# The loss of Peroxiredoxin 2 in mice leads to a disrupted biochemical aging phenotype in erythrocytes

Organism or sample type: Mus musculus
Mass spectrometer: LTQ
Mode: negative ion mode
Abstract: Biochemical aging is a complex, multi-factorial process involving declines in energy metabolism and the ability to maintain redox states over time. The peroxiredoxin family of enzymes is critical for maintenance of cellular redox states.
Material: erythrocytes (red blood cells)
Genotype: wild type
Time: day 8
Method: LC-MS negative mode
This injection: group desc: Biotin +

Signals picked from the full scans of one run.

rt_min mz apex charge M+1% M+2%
3.91 443.0 1.4e3 - - -
3.91 472.5 1.4e3 - - -
3.91 595.7 1.4e3 - - -
3.92 329.2 2.9e3 - - -
3.92 440.5 2.8e3 - - -
3.92 417.7 2.3e3 - - -
3.92 421.6 1.6e3 1 36 -
3.92 342.6 1.4e3 - - -
3.93 441.9 2.0e3 - - -
3.93 362.2 1.5e3 - - -
3.93 446.4 1.4e3 - - -
3.94 330.6 3.6e3 - - -
3.94 424.6 1.8e3 - - -
3.94 263.1 1.5e3 - - -
3.94 276.2 1.5e3 - - -
3.94 260.2 1.4e3 - - -
3.94 492.4 1.4e3 - - -
3.94 444.8 1.4e3 - - -
3.94 476.0 1.4e3 - - -
3.94 550.4 1.3e3 - - -
3.94 286.9 1.8e3 - - -
3.94 474.8 1.6e3 - - -
3.94 484.2 1.6e3 - - -
3.94 628.6 1.5e3 - - -
3.94 470.5 1.5e3 - - -
3.94 593.3 1.5e3 - - -
3.94 451.9 1.4e3 - - -
3.95 202.2 4.1e3 - - -
3.95 372.6 3.3e3 - - -
3.95 192.1 1.7e3 - - -
3.95 542.0 1.6e3 - - -
3.95 340.4 1.5e3 - - -
3.95 540.1 1.5e3 - - -
3.95 346.9 1.4e3 - - -
3.96 345.2 2.9e3 - - -
3.96 128.2 2.7e3 - - -
3.96 344.4 1.6e3 - - -
3.96 564.4 1.4e3 - - -
3.96 675.1 1.4e3 - - -
3.97 242.3 1.4e4 - - -
